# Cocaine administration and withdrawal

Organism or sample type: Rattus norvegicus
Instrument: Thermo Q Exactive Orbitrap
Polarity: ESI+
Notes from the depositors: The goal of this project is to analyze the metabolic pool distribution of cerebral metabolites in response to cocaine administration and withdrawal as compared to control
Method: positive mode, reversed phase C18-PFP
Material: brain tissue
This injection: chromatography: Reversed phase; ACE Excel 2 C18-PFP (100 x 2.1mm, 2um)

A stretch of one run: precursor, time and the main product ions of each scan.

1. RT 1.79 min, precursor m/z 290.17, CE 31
strong (>30%): 272.12
weak (<5%): 120.17 171.14

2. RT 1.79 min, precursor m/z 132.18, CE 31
strong (>30%): 86.14

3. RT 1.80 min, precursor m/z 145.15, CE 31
strong (>30%): 85.10 127.06
medium (5-30%): 86.10
weak (<5%): 99.07 103.09

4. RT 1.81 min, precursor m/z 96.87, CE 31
strong (>30%): 69.08 79.14
medium (5-30%): 55.08 97.09
weak (<5%): 57.09 67.15

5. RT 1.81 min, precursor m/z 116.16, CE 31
strong (>30%): 70.11
medium (5-30%): 84.08
weak (<5%): 88.07 97.07 98.16 116.22

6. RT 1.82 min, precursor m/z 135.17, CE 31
strong (>30%): 89.24
weak (<5%): 107.01

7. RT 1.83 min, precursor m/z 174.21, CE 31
strong (>30%): 128.16
medium (5-30%): 127.16
weak (<5%): 126.28 129.23 156.09 157.07

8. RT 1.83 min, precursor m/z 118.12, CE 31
strong (>30%): 72.14

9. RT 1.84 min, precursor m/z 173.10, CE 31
strong (>30%): 127.20 128.15
weak (<5%): 126.16 156.06 157.09

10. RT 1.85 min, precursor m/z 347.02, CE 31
strong (>30%): 174.27
weak (<5%): 127.30 128.28

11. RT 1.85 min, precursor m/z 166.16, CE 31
strong (>30%): 120.25
weak (<5%): 149.00

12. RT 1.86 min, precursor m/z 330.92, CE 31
strong (>30%): 166.12
medium (5-30%): 120.14
